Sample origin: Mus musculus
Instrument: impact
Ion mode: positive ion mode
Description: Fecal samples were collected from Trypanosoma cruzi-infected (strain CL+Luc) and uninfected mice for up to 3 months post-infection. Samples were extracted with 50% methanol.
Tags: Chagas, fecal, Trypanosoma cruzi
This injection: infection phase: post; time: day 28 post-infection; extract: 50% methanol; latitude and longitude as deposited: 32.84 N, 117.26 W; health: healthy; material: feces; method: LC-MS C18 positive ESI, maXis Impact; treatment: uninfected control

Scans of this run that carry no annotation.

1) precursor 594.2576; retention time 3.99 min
MZ:
126.025; 208.066; 227.145; 335.239; 336.242; 353.249; 460.252; 461.256; 478.263; 479.266
Intensity:
150; 236; 150; 785; 220; 209; 650; 193; 999; 318

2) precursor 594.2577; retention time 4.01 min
MZ:
126.025; 208.067; 227.146; 335.239; 336.242; 353.249; 460.253; 461.257; 478.263; 479.266
Intensity:
219; 283; 171; 861; 237; 226; 668; 210; 999; 308

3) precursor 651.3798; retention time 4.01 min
MZ:
264.125; 282.136; 311.177; 339.172; 341.188; 359.198; 369.182; 377.208; 387.193; 482.266
Intensity:
659; 456; 456; 407; 575; 999; 524; 409; 762; 386

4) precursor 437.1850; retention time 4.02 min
MZ:
72.086; 206.120; 348.090; 349.072; 350.075; 366.097; 378.099; 379.102; 420.146; 421.148
Intensity:
51; 60; 68; 111; 42; 112; 999; 243; 400; 124

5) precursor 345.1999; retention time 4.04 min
MZ:
215.128; 273.170; 274.172
Intensity:
22; 999; 115

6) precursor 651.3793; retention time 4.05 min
MZ:
264.126; 282.137; 311.178; 339.172; 341.188; 359.198; 369.183; 377.208; 387.193; 452.254
Intensity:
568; 444; 539; 450; 541; 999; 505; 381; 659; 362

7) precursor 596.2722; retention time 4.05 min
MZ:
126.025; 208.067; 227.146; 319.244; 337.255; 338.258; 462.269; 463.272; 464.270; 480.278
Intensity:
144; 122; 121; 146; 457; 127; 999; 303; 75; 85

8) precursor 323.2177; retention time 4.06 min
MZ:
59.057; 85.068; 95.089; 103.079; 117.094; 121.106; 131.073; 132.076; 148.079; 149.079
Intensity:
106; 99; 34; 424; 38; 41; 999; 40; 62; 38

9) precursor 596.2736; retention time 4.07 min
MZ:
126.025; 208.066; 227.146; 319.244; 337.254; 338.258; 462.268; 463.271; 464.270; 480.279
Intensity:
135; 109; 114; 137; 441; 127; 999; 310; 70; 81

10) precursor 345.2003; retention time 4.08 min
MZ:
273.170; 274.173; 275.176
Intensity:
999; 121; 26

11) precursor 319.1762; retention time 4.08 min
MZ:
131.073; 134.063; 135.070; 148.079; 149.086; 166.089; 167.094; 176.072; 194.083; 259.147
Intensity:
130; 166; 82; 999; 91; 613; 98; 178; 686; 75

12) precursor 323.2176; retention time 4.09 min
MZ:
59.056; 85.068; 86.100; 103.079; 105.074; 107.090; 119.088; 131.073; 132.077; 149.101
Intensity:
100; 63; 63; 348; 82; 52; 58; 999; 91; 54

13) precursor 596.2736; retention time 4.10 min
MZ:
126.025; 208.066; 227.146; 319.244; 337.255; 338.258; 462.269; 463.272; 464.270; 480.279
Intensity:
136; 114; 118; 134; 461; 131; 999; 298; 71; 79

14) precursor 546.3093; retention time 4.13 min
MZ:
108.015; 159.095; 166.057; 178.089; 179.094; 180.035; 238.077; 291.172; 292.177; 319.167
Intensity:
117; 249; 132; 999; 111; 155; 746; 583; 128; 272

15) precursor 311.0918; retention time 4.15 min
MZ:
92.053; 108.048; 154.064; 155.072; 156.015; 156.080; 157.083; 173.061; 218.025; 245.106
Intensity:
222; 375; 105; 88; 387; 999; 67; 84; 87; 121

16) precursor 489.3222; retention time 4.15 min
MZ:
86.101; 116.074; 120.084; 121.087; 229.158; 233.167; 234.170; 261.162; 262.165; 345.147
Intensity:
307; 223; 555; 55; 250; 999; 192; 431; 90; 53

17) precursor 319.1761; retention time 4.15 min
MZ:
124.080; 134.063; 135.070; 136.078; 148.079; 149.083; 166.089; 176.074; 194.084; 195.088
Intensity:
61; 205; 89; 57; 999; 109; 577; 157; 666; 82

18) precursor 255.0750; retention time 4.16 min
MZ:
91.058; 133.033; 137.026; 153.073; 171.084; 181.068; 199.078; 200.081; 227.073; 237.056
Intensity:
132; 112; 556; 214; 161; 335; 999; 126; 548; 179

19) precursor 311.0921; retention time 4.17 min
MZ:
92.054; 108.048; 154.065; 155.072; 156.014; 156.080; 157.083; 173.061; 218.025; 245.106
Intensity:
244; 419; 110; 96; 407; 999; 68; 75; 86; 120

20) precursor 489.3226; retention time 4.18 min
MZ:
86.100; 116.074; 120.084; 159.096; 199.183; 233.167; 261.162; 263.141; 264.145; 302.152
Intensity:
289; 148; 338; 163; 151; 564; 283; 999; 170; 235

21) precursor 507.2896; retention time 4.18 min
MZ:
120.084; 126.025; 144.106; 175.151; 185.136; 203.145; 221.156; 381.277; 382.261; 383.265
Intensity:
390; 406; 156; 193; 163; 242; 484; 149; 999; 251

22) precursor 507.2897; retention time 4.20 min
MZ:
85.033; 120.084; 126.025; 137.100; 144.106; 175.151; 203.147; 221.157; 382.261; 383.265
Intensity:
164; 324; 437; 163; 191; 186; 218; 484; 999; 268

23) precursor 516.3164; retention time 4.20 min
MZ:
120.085; 126.026; 159.120; 161.135; 208.067; 319.245; 337.255; 355.266; 462.268; 480.280
Intensity:
203; 999; 216; 285; 231; 280; 724; 275; 715; 289

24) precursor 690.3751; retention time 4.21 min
MZ:
86.101; 110.075; 120.085; 195.091; 199.184; 200.187; 227.105; 227.178; 404.196; 425.692
Intensity:
319; 123; 214; 103; 999; 117; 117; 617; 159; 109

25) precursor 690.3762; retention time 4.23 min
MZ:
86.101; 110.075; 120.084; 199.183; 200.186; 227.104; 227.178; 404.195; 425.692; 556.252
Intensity:
451; 153; 271; 999; 128; 163; 616; 157; 114; 117

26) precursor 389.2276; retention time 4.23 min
MZ:
86.101; 120.083; 137.098; 145.103; 242.030; 260.039; 285.116; 317.195; 318.200; 331.210
Intensity:
88; 215; 93; 100; 92; 131; 187; 999; 253; 228

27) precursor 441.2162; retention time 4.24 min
MZ:
120.084; 124.045; 130.068; 145.031; 149.063; 177.057; 178.061; 250.145; 265.159; 267.171
Intensity:
58; 58; 54; 354; 97; 999; 105; 106; 82; 110

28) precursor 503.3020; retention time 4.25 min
MZ:
86.101; 112.116; 116.074; 120.084; 169.136; 197.131; 213.163; 214.165; 241.157; 263.142
Intensity:
72; 92; 220; 265; 233; 72; 999; 124; 325; 223

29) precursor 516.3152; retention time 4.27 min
MZ:
126.025; 159.120; 161.135; 319.245; 337.254; 338.258; 355.265; 462.268; 463.271; 480.279
Intensity:
999; 247; 184; 180; 583; 185; 338; 501; 167; 255

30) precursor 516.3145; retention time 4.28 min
MZ:
110.075; 126.025; 136.079; 159.120; 161.136; 337.254; 355.265; 462.270; 463.271; 480.278
Intensity:
279; 999; 878; 190; 173; 588; 314; 418; 173; 230

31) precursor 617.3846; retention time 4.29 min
MZ:
196.147; 197.131; 214.158; 224.141; 242.152; 263.141; 264.145; 337.224; 355.235; 376.225
Intensity:
106; 200; 684; 150; 582; 999; 162; 113; 323; 127

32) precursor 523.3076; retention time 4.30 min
MZ:
70.070; 86.100; 110.075; 120.084; 136.079; 229.157; 233.168; 261.160; 263.142; 264.144
Intensity:
165; 191; 142; 510; 429; 104; 255; 102; 999; 196

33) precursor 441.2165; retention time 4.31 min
MZ:
117.037; 145.032; 146.035; 149.063; 177.058; 178.061; 248.131; 265.158
Intensity:
47; 326; 36; 38; 999; 110; 22; 80

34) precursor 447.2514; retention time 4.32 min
MZ:
70.069; 110.074; 120.084; 263.145; 296.153; 297.155; 324.148; 325.151; 375.200; 376.202
Intensity:
258; 672; 472; 509; 824; 263; 798; 251; 999; 290

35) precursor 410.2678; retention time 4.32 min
MZ:
85.032; 123.048; 147.047; 147.121; 149.063; 163.078; 177.058; 201.093; 249.152; 392.329
Intensity:
285; 410; 999; 160; 158; 168; 422; 179; 426; 258

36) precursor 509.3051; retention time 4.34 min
MZ:
85.032; 126.025; 144.105; 259.193; 297.208; 330.176; 348.185; 383.293; 384.277; 385.281
Intensity:
203; 404; 148; 280; 165; 165; 104; 162; 999; 263

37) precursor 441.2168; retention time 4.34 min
MZ:
117.037; 145.032; 146.033; 149.062; 177.058; 178.062; 251.179; 265.157; 269.192; 315.198
Intensity:
44; 320; 33; 43; 999; 117; 31; 98; 96; 30

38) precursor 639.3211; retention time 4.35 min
MZ:
345.147; 346.151; 347.159; 406.129; 470.228; 471.237; 472.246; 473.247; 514.220; 515.225
Intensity:
999; 283; 57; 43; 63; 39; 128; 45; 39; 29

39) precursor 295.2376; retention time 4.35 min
MZ:
110.063; 120.047; 124.079; 136.079; 164.073; 211.126; 212.132; 225.141; 269.132; 285.161
Intensity:
585; 336; 680; 499; 329; 661; 253; 275; 276; 999

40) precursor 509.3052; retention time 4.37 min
MZ:
85.033; 126.025; 130.090; 255.174; 259.193; 297.209; 330.175; 384.277; 385.280; 471.291
Intensity:
203; 440; 212; 325; 291; 176; 215; 999; 200; 193

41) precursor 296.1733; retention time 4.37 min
MZ:
110.065; 124.080; 125.086; 136.079; 164.074; 211.126; 225.141; 269.134; 285.162; 286.165
Intensity:
454; 999; 345; 370; 450; 431; 203; 195; 792; 162

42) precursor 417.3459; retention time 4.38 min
MZ:
120.085; 167.075; 228.162; 294.139; 295.231; 364.283; 381.312; 382.298; 399.328; 400.312
Intensity:
615; 541; 628; 860; 577; 870; 654; 821; 999; 566

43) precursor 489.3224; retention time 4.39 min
MZ:
86.101; 116.074; 120.084; 121.088; 229.157; 233.168; 234.171; 261.162; 262.166; 374.247
Intensity:
298; 268; 534; 55; 185; 999; 167; 429; 86; 26

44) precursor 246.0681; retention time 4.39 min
MZ:
166.067; 167.077; 182.063; 184.079; 194.063; 204.050; 212.074; 228.050; 229.054; 230.046
Intensity:
43; 27; 115; 38; 69; 44; 56; 999; 105; 44

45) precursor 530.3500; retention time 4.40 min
MZ:
86.101; 116.075; 127.089; 132.084; 159.095; 187.089; 258.164; 272.177; 286.157; 451.331
Intensity:
254; 244; 997; 293; 787; 473; 999; 522; 979; 838

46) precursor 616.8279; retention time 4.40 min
MZ:
120.085; 136.079; 206.120; 207.117; 210.078; 235.111; 277.194; 373.178; 454.274; 472.282
Intensity:
393; 285; 999; 327; 481; 288; 749; 309; 777; 652

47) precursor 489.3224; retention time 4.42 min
MZ:
86.101; 116.074; 120.084; 121.087; 229.157; 233.167; 234.171; 261.162; 262.165; 374.247
Intensity:
395; 293; 605; 50; 159; 999; 162; 412; 72; 25

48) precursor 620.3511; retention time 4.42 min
MZ:
206.120; 207.123; 277.193; 278.196; 373.178; 454.272; 455.269; 466.234; 472.281; 473.285
Intensity:
999; 140; 861; 163; 105; 873; 318; 143; 693; 220

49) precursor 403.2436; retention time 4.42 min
MZ:
331.211; 332.215; 333.220
Intensity:
999; 152; 24

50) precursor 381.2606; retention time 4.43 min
MZ:
91.058; 103.080; 107.052; 110.074; 131.075; 177.058; 185.135; 213.131; 231.141; 379.252
Intensity:
116; 228; 117; 111; 999; 147; 221; 244; 355; 116

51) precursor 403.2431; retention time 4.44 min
MZ:
331.211; 332.214; 333.217
Intensity:
999; 164; 21

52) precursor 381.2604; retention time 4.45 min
MZ:
103.079; 105.071; 107.088; 117.097; 119.089; 131.074; 133.106; 185.135; 213.130; 231.140
Intensity:
220; 88; 81; 74; 88; 999; 80; 119; 169; 262

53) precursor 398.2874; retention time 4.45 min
MZ:
103.080; 117.093; 131.073; 132.077; 147.083; 175.136; 189.116; 331.210; 364.285; 381.312
Intensity:
223; 53; 999; 74; 43; 39; 51; 273; 40; 54

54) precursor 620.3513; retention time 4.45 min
MZ:
206.120; 277.193; 373.178; 454.271; 464.220; 465.228; 466.234; 467.241; 472.282; 591.320
Intensity:
960; 628; 768; 647; 440; 443; 999; 374; 571; 317

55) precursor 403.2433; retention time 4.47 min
MZ:
331.211; 332.215
Intensity:
999; 161

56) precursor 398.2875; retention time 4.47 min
MZ:
59.054; 85.069; 103.079; 117.094; 131.074; 132.077; 175.137; 189.116; 331.211; 381.316
Intensity:
28; 23; 259; 44; 999; 61; 29; 40; 284; 27

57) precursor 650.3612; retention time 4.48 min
MZ:
206.120; 236.131; 277.194; 307.204; 454.271; 455.266; 472.282; 484.282; 485.283; 502.292
Intensity:
430; 913; 303; 999; 325; 268; 382; 915; 287; 589

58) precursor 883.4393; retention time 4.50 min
MZ:
250.147; 315.136; 323.094; 324.097; 422.162; 439.188; 440.192; 589.256; 617.251; 618.254
Intensity:
100; 140; 786; 166; 146; 554; 136; 226; 999; 397

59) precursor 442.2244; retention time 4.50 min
MZ:
137.063; 177.058; 179.072; 201.056; 250.147; 267.171; 291.067; 323.094; 324.097; 439.185
Intensity:
999; 151; 132; 146; 423; 216; 125; 437; 136; 142

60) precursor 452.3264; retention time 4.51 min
MZ:
110.075; 112.090; 133.031; 137.064; 147.121; 156.080; 406.307; 407.307; 408.324; 450.296
Intensity:
999; 81; 104; 356; 90; 796; 591; 205; 113; 206

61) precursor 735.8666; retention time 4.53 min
MZ:
86.102; 110.075; 130.069; 137.063; 159.096; 173.131; 174.134; 180.105; 186.091; 201.125
Intensity:
125; 144; 283; 88; 764; 999; 103; 130; 106; 118

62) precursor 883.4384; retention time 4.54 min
MZ:
298.111; 315.136; 323.093; 422.161; 439.187; 440.193; 493.198; 589.257; 617.249; 618.254
Intensity:
102; 293; 477; 211; 572; 178; 150; 131; 999; 409

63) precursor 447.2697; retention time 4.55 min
MZ:
110.075; 124.078; 134.029; 136.065; 140.110; 145.105; 156.080; 253.195; 375.237; 376.241
Intensity:
58; 74; 33; 41; 87; 32; 51; 50; 999; 246

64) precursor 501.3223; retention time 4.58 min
MZ:
86.101; 98.100; 116.074; 132.084; 134.100; 217.173; 229.158; 245.167; 246.170; 273.163
Intensity:
80; 303; 129; 135; 168; 576; 98; 999; 185; 462

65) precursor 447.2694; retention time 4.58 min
MZ:
110.076; 134.031; 136.065; 156.080; 231.051; 260.039; 279.237; 291.201; 375.237; 376.243
Intensity:
59; 109; 63; 66; 63; 51; 58; 45; 999; 223

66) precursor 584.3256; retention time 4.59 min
MZ:
120.084; 182.084; 259.110; 295.167; 323.163; 424.225; 425.229; 426.240; 452.219; 470.229
Intensity:
999; 470; 287; 711; 456; 601; 228; 250; 606; 677

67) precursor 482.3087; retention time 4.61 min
MZ:
126.025; 156.081; 201.167; 215.182; 331.167; 339.269; 358.155; 359.162; 360.165; 464.285
Intensity:
360; 232; 330; 200; 259; 261; 680; 999; 218; 405

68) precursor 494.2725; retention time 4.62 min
MZ:
126.025; 149.100; 209.137; 284.239; 287.168; 419.263; 420.267; 462.267; 491.284; 492.289
Intensity:
83; 109; 93; 89; 93; 805; 294; 58; 999; 499

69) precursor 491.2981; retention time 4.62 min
MZ:
126.026; 130.090; 133.106; 149.098; 209.136; 367.129; 368.138; 419.263; 420.266; 421.268
Intensity:
48; 40; 38; 64; 69; 68; 60; 999; 246; 47

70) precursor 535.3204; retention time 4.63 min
MZ:
85.033; 121.105; 126.025; 144.106; 213.166; 249.188; 409.308; 410.293; 411.295; 462.269
Intensity:
131; 133; 447; 149; 99; 412; 147; 999; 263; 106

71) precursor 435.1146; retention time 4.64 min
MZ:
124.043; 188.038; 228.050; 229.058; 230.061; 231.057; 240.106; 293.215; 414.230; 417.091
Intensity:
47; 53; 914; 999; 147; 40; 38; 29; 40; 49

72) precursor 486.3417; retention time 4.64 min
MZ:
103.079; 131.074; 137.064; 161.137; 180.105; 331.167; 332.167; 359.162; 360.166; 419.264
Intensity:
115; 281; 137; 130; 116; 290; 139; 999; 289; 244

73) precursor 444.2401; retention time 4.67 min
MZ:
137.063; 138.066; 179.074; 243.214; 244.216; 250.146; 267.172; 351.088; 415.226; 426.252
Intensity:
999; 131; 76; 260; 59; 258; 157; 97; 56; 54

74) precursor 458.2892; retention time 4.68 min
MZ:
86.100; 132.105; 133.105; 135.120; 149.135; 177.130; 262.219; 308.224; 309.229; 326.235
Intensity:
321; 999; 215; 275; 282; 277; 172; 525; 111; 405

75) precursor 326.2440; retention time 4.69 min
MZ:
86.101; 93.074; 105.073; 107.089; 131.090; 132.106; 133.105; 135.119; 149.136; 159.120
Intensity:
999; 450; 309; 455; 375; 638; 804; 466; 383; 300

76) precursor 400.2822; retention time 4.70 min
MZ:
72.085; 95.089; 242.177; 267.236; 348.293; 365.318; 366.302; 367.306; 383.329; 384.318
Intensity:
172; 125; 176; 182; 390; 229; 999; 228; 654; 321

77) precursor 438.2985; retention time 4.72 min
MZ:
85.033; 123.047; 137.062; 144.105; 163.078; 179.036; 249.187; 277.182; 278.183; 379.209
Intensity:
657; 999; 186; 152; 146; 393; 266; 872; 198; 192

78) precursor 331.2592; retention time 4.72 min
MZ:
95.089; 258.055; 270.054; 271.057; 273.041; 277.219; 286.049; 287.056; 315.052; 316.057
Intensity:
55; 51; 315; 60; 50; 47; 131; 110; 999; 362

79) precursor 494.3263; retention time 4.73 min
MZ:
134.063; 245.156; 258.188; 287.167; 312.197; 313.185; 330.207; 331.210; 376.214; 412.289
Intensity:
139; 213; 258; 389; 999; 367; 412; 145; 276; 154

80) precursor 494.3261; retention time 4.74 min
MZ:
134.064; 136.079; 245.156; 258.187; 287.166; 312.198; 313.189; 330.209; 331.083; 376.213
Intensity:
250; 191; 356; 252; 452; 999; 354; 609; 443; 322

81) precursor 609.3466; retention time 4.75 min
MZ:
124.079; 164.074; 180.104; 181.108; 182.084; 303.173; 304.176; 317.150; 484.245; 485.249
Intensity:
73; 49; 999; 107; 98; 388; 74; 42; 143; 53

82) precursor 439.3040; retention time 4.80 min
MZ:
85.033; 103.079; 123.047; 131.073; 137.063; 163.078; 231.115; 249.188; 277.182; 379.213
Intensity:
376; 213; 703; 999; 206; 151; 182; 306; 586; 150

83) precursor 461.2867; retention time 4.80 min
MZ:
389.252; 390.256; 391.258
Intensity:
999; 213; 26

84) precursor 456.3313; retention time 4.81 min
MZ:
85.069; 103.079; 110.075; 117.094; 131.074; 132.077; 156.081; 189.114; 389.252; 454.330
Intensity:
26; 169; 42; 60; 999; 86; 48; 41; 576; 104

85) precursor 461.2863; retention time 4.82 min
MZ:
389.253; 390.256; 391.259
Intensity:
999; 223; 26

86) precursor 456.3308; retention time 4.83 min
MZ:
85.068; 103.079; 117.094; 131.074; 132.077; 156.080; 175.135; 189.115; 389.253; 454.327
Intensity:
31; 258; 62; 999; 72; 30; 35; 60; 628; 56

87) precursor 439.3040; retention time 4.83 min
MZ:
103.079; 117.095; 123.046; 131.073; 137.063; 144.047; 277.181; 308.070; 351.088; 422.161
Intensity:
260; 95; 60; 999; 617; 77; 61; 223; 153; 58

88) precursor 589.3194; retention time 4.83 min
MZ:
299.141; 346.193; 348.209; 392.199; 406.214; 421.238; 464.220; 465.226; 466.232; 467.236
Intensity:
71; 79; 174; 115; 155; 194; 999; 902; 394; 77

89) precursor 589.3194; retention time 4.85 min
MZ:
299.141; 346.194; 348.209; 392.199; 406.214; 421.237; 464.220; 465.226; 466.233; 467.238
Intensity:
142; 95; 195; 129; 157; 212; 999; 911; 708; 155

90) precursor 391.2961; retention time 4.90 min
MZ:
105.074; 107.090; 133.104; 145.104; 147.120; 159.121; 161.136; 207.141; 261.187; 355.265
Intensity:
440; 418; 651; 410; 841; 464; 683; 399; 421; 999

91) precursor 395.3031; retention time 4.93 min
MZ:
147.084; 151.079; 163.078; 175.079; 245.192; 273.187; 330.245; 359.271; 360.259; 377.282
Intensity:
591; 548; 512; 466; 557; 566; 953; 968; 495; 999

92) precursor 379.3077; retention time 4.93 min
MZ:
72.086; 81.075; 95.090; 109.105; 245.192; 344.261; 345.263; 361.286; 362.272; 363.274
Intensity:
392; 191; 293; 299; 283; 769; 168; 570; 999; 207

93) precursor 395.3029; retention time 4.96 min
MZ:
147.084; 151.078; 163.079; 175.078; 245.193; 273.188; 330.245; 359.271; 360.257; 377.281
Intensity:
676; 507; 494; 476; 623; 539; 999; 991; 496; 959

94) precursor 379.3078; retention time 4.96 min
MZ:
72.086; 95.089; 109.104; 147.084; 175.077; 245.192; 263.204; 344.260; 361.285; 362.272
Intensity:
341; 625; 425; 312; 388; 437; 303; 870; 445; 999

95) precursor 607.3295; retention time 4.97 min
MZ:
148.079; 149.083; 166.089; 167.092; 168.104; 273.162; 291.172; 292.176; 357.146; 482.228
Intensity:
332; 44; 999; 98; 62; 218; 364; 70; 61; 87

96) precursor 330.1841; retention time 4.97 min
MZ:
81.073; 139.025; 208.173; 209.157; 214.034; 225.134; 226.137; 226.183; 242.029; 260.040
Intensity:
84; 94; 393; 99; 95; 999; 116; 82; 87; 137

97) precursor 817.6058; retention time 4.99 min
MZ:
159.120; 161.136; 337.254; 338.257; 355.265; 356.268; 357.271; 373.275; 374.279; 391.286
Intensity:
46; 25; 96; 24; 999; 275; 33; 673; 187; 37

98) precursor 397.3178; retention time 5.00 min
MZ:
70.070; 95.089; 316.265; 334.276; 359.271; 363.301; 364.288; 377.280; 379.299; 381.312
Intensity:
446; 441; 397; 511; 307; 999; 434; 331; 389; 457

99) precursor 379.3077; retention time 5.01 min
MZ:
147.084; 151.079; 163.079; 175.079; 175.115; 245.193; 255.177; 273.188; 344.261; 361.287
Intensity:
440; 276; 399; 353; 247; 376; 225; 397; 999; 999

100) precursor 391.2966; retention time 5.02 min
MZ:
133.104; 135.120; 145.105; 147.120; 159.120; 161.136; 173.135; 337.255; 355.266; 356.270
Intensity:
217; 262; 192; 342; 530; 317; 248; 371; 999; 236

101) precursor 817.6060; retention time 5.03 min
MZ:
159.120; 337.255; 338.258; 355.265; 356.268; 357.273; 373.276; 374.279; 379.297; 391.286
Intensity:
53; 120; 28; 999; 271; 28; 617; 172; 42; 32

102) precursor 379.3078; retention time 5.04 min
MZ:
147.084; 151.078; 161.099; 163.078; 175.078; 175.115; 245.192; 273.187; 344.260; 361.287
Intensity:
505; 331; 242; 448; 386; 287; 424; 431; 999; 943

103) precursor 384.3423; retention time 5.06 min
MZ:
72.086; 81.075; 93.074; 95.089; 133.104; 330.281; 348.291; 349.295; 365.317; 366.321
Intensity:
157; 56; 47; 76; 53; 61; 999; 290; 429; 160

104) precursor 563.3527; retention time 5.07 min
MZ:
85.032; 121.105; 126.025; 144.105; 277.218; 379.250; 384.220; 437.338; 438.323; 439.326
Intensity:
121; 98; 394; 143; 315; 102; 91; 155; 999; 316

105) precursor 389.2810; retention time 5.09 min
MZ:
133.105; 145.104; 147.120; 159.120; 227.146; 317.229; 335.240; 353.248; 355.264; 371.260
Intensity:
292; 322; 290; 396; 301; 285; 772; 999; 327; 326

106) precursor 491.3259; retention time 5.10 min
MZ:
84.085; 128.073; 130.090; 149.099; 183.188; 234.152; 255.173; 327.197; 473.304; 474.305
Intensity:
280; 313; 443; 301; 384; 257; 999; 357; 910; 400

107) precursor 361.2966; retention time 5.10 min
MZ:
72.085; 95.091; 109.105; 163.078; 306.282; 324.292; 325.295; 341.318; 342.314; 359.326
Intensity:
101; 54; 69; 38; 106; 999; 236; 406; 77; 53

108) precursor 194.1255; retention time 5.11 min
MZ:
91.059; 92.053; 106.070; 107.050; 107.090; 132.084; 134.101; 135.047; 152.111; 153.111
Intensity:
71; 328; 66; 143; 80; 84; 135; 254; 999; 67

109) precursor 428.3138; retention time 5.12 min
MZ:
85.033; 121.105; 133.105; 135.120; 137.099; 144.105; 147.120; 213.166; 249.187; 351.216
Intensity:
999; 407; 249; 258; 233; 324; 267; 251; 807; 232

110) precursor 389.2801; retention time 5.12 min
MZ:
119.090; 133.105; 145.106; 147.120; 159.121; 161.135; 211.151; 335.239; 353.247; 355.265
Intensity:
513; 722; 520; 508; 731; 462; 467; 657; 999; 950

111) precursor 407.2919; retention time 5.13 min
MZ:
145.105; 197.136; 199.151; 213.166; 243.139; 307.245; 335.239; 353.250; 354.254; 371.261
Intensity:
232; 244; 285; 407; 269; 325; 275; 999; 237; 440

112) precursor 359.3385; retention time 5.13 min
MZ:
93.073; 95.089; 109.105; 135.121; 147.120; 303.231; 324.291; 325.296; 341.319; 344.259
Intensity:
85; 106; 79; 129; 126; 107; 999; 133; 376; 82

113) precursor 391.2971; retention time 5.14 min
MZ:
105.074; 133.104; 145.105; 147.120; 159.120; 161.136; 199.151; 337.255; 355.265; 356.269
Intensity:
188; 329; 178; 234; 658; 225; 186; 216; 999; 220

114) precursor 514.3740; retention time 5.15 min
MZ:
103.079; 112.116; 117.095; 131.074; 132.077; 175.136; 189.116; 259.182; 287.178; 447.294
Intensity:
178; 51; 74; 999; 94; 46; 59; 198; 69; 336

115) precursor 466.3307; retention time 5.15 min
MZ:
85.033; 123.047; 144.104; 277.219; 305.214; 306.217; 355.265; 407.245; 429.233; 447.244
Intensity:
486; 848; 127; 227; 999; 263; 163; 208; 183; 656

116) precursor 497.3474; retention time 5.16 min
MZ:
103.080; 131.074; 132.078; 149.099; 175.113; 189.130; 203.146; 447.242; 464.284; 466.316
Intensity:
262; 999; 89; 539; 67; 267; 91; 79; 75; 64

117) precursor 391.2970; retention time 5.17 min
MZ:
133.104; 145.105; 147.120; 159.120; 161.136; 199.151; 337.255; 355.265; 356.269; 373.275
Intensity:
252; 231; 220; 667; 214; 187; 234; 999; 278; 205

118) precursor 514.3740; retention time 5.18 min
MZ:
103.079; 112.116; 131.074; 132.077; 146.099; 189.115; 259.183; 260.187; 287.177; 447.293
Intensity:
184; 132; 999; 77; 84; 58; 488; 67; 160; 336
